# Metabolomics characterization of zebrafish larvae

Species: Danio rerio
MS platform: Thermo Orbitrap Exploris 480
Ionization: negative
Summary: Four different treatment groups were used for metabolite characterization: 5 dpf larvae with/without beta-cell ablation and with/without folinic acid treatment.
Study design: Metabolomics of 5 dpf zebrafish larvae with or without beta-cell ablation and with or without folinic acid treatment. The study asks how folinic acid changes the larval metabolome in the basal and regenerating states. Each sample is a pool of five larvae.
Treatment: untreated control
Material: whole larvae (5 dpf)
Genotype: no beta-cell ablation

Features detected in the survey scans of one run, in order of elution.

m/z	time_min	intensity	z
173.007	2.20	1.4e5	-
180.034	2.20	1.2e5	-
193.123	2.20	1.2e5	-
147.019	2.20	8.1e4	-
778.514	2.20	7.5e4	-
321.244	2.20	6.1e4	-
249.186	2.21	2.1e5	-
79.958	2.21	1.8e5	-
587.358	2.21	1.8e5	-
100.934	2.21	1.2e5	-
153.975	2.21	1.1e5	-
393.101	2.21	1.1e5	-
331.150	2.21	8.9e4	-
132.900	2.21	8.3e4	-
271.191	2.21	7.2e4	-
77.015	2.21	7.0e4	-
322.169	2.22	6.0e5	1
313.181	2.22	5.0e5	1
199.170	2.22	4.4e5	-
270.207	2.22	4.2e5	1
220.147	2.22	4.1e5	-
351.221	2.22	3.7e5	1
445.281	2.22	3.3e5	1
246.081	2.22	2.0e5	-
365.270	2.22	1.9e5	-
339.290	2.22	1.7e5	-
519.202	2.22	1.4e5	-
253.181	2.22	1.4e5	-
258.153	2.22	1.3e5	-
429.249	2.22	1.3e5	-
307.954	2.22	1.1e5	-
235.170	2.22	9.3e4	-
112.052	2.22	7.4e4	-
360.148	2.22	7.0e4	-
73.295	2.22	6.7e4	-
185.022	2.22	5.5e4	-
334.169	2.23	6.3e5	1
299.259	2.23	5.8e5	1
260.060	2.23	5.5e5	-
305.249	2.23	4.1e5	-
164.074	2.23	3.9e5	-
388.156	2.23	2.8e5	-
207.139	2.23	2.8e5	-
267.233	2.23	2.6e5	-
267.160	2.23	2.2e5	-
154.471	2.23	2.0e5	-
370.133	2.23	1.9e5	-
185.155	2.23	1.8e5	-
389.068	2.23	1.7e5	-
309.207	2.23	1.5e5	-
355.264	2.23	1.4e5	-
257.176	2.23	1.4e5	-
403.066	2.23	1.3e5	-
383.280	2.23	1.2e5	-
246.008	2.23	9.6e4	-
323.221	2.23	9.2e4	-
485.069	2.23	9.2e4	-
341.233	2.23	8.4e4	-
215.129	2.23	7.7e4	-
406.227	2.23	7.4e4	-
160.935	2.23	7.1e4	-
153.982	2.23	6.7e4	-
189.052	2.24	6.1e5	-
267.091	2.24	5.7e5	-
244.138	2.24	3.4e5	1
431.265	2.24	3.0e5	1
264.091	2.24	2.8e5	-
359.166	2.24	2.1e5	-
267.197	2.24	1.8e5	-
621.400	2.24	1.5e5	-
309.041	2.24	1.4e5	-
144.923	2.24	1.3e5	-
299.187	2.24	1.2e5	-
281.212	2.24	1.2e5	-
484.238	2.24	1.1e5	-
285.126	2.24	1.0e5	-
377.236	2.24	9.2e4	-
197.155	2.24	7.1e4	-
364.180	2.24	6.8e4	-
137.892	2.24	6.3e4	-
291.160	2.25	6.5e5	-
323.186	2.25	4.6e5	-
630.485	2.25	3.8e5	1
225.150	2.25	3.6e5	-
295.155	2.25	2.9e5	-
307.192	2.25	2.8e5	-
256.065	2.25	2.7e5	-
281.176	2.25	2.6e5	-
399.006	2.25	2.4e5	-
350.161	2.25	1.8e5	-
307.155	2.25	1.8e5	-
215.165	2.25	1.7e5	-
283.255	2.25	1.6e5	-
209.097	2.25	1.3e5	-
339.181	2.25	1.3e5	-
297.207	2.25	1.1e5	-
631.225	2.25	1.0e5	-
599.288	2.25	1.0e5	-
793.504	2.25	9.8e4	-
229.144	2.25	8.9e4	-
369.192	2.25	8.8e4	-
394.227	2.25	8.4e4	-
285.244	2.25	8.0e4	-
325.258	2.25	7.8e4	-
285.171	2.25	7.7e4	-
356.171	2.26	5.4e5	-
434.266	2.26	3.5e5	1
236.096	2.26	3.4e5	-
366.192	2.26	3.0e5	-
321.063	2.26	1.8e5	-
221.082	2.26	1.8e5	-
129.019	2.26	1.4e5	-
267.071	2.26	1.2e5	-
251.165	2.26	1.2e5	-
366.156	2.26	1.1e5	-
179.038	2.26	9.1e4	-
282.065	2.26	9.0e4	-
693.450	2.26	8.9e4	-
263.129	2.26	8.4e4	-
304.123	2.26	7.5e4	-
315.197	2.28	5.2e5	1
290.050	2.28	4.5e5	-
115.004	2.28	2.8e5	-
297.171	2.28	2.8e5	-
293.049	2.28	2.6e5	-
440.211	2.28	2.3e5	1
241.108	2.28	2.1e5	-
132.827	2.28	2.0e5	-
255.103	2.28	1.7e5	-
311.150	2.28	1.1e5	-
390.240	2.28	9.1e4	-
164.035	2.28	8.9e4	-
434.131	2.28	8.0e4	-
215.554	2.28	7.5e4	-
371.066	2.28	6.8e4	-
277.145	2.28	5.7e4	-
216.562	2.29	5.5e5	-
233.155	2.29	5.3e5	1
388.180	2.29	5.2e5	1
211.134	2.29	4.3e5	-
158.061	2.29	4.0e5	-
279.160	2.29	3.8e5	-
297.047	2.29	3.8e5	-
227.165	2.29	3.4e5	-
403.234	2.29	3.3e5	-
324.254	2.29	3.1e5	-
269.176	2.29	3.0e5	-
240.059	2.29	2.7e5	-
191.108	2.29	2.7e5	-
197.097	2.29	2.4e5	-
301.238	2.29	2.2e5	-
668.401	2.29	2.0e5	-
616.276	2.29	2.0e5	-
327.218	2.29	1.6e5	-
177.092	2.29	1.5e5	-
153.128	2.29	1.3e5	-
392.211	2.29	1.2e5	-
219.103	2.29	1.2e5	-
210.150	2.29	1.2e5	-
280.086	2.29	1.1e5	-
240.096	2.29	1.1e5	-
386.176	2.29	1.1e5	-
225.056	2.29	1.0e5	-
784.633	2.29	9.3e4	-
213.092	2.29	8.7e4	-
372.166	2.29	8.6e4	-
237.150	2.29	7.1e4	-
318.216	2.29	5.5e4	-
234.081	2.30	3.3e5	-
299.242	2.30	2.0e5	-
257.212	2.30	1.8e5	-
195.103	2.30	1.7e5	-
199.018	2.30	1.1e5	-
179.071	2.30	1.1e5	-
162.914	2.30	1.0e5	-
352.177	2.30	8.3e4	-
203.056	2.30	6.0e4	-
183.103	2.31	6.2e5	1
220.088	2.31	2.1e5	-
241.057	2.31	1.4e5	-
266.070	2.31	1.0e5	-
97.611	2.31	9.5e4	-
162.982	2.31	5.5e4	-
157.123	2.32	6.2e5	1
292.122	2.32	6.2e5	1
211.098	2.32	4.9e5	1
165.041	2.32	4.7e5	-
193.087	2.32	2.5e5	-
456.203	2.32	2.2e5	1
317.212	2.32	2.2e5	-
138.020	2.32	2.0e5	-
110.976	2.32	1.9e5	-
173.495	2.32	1.8e5	-
151.113	2.32	1.4e5	-
299.223	2.32	1.3e5	-
206.155	2.32	1.2e5	-
315.012	2.32	1.1e5	-
373.045	2.32	1.0e5	-
248.166	2.32	1.0e5	-
754.604	2.32	9.9e4	-
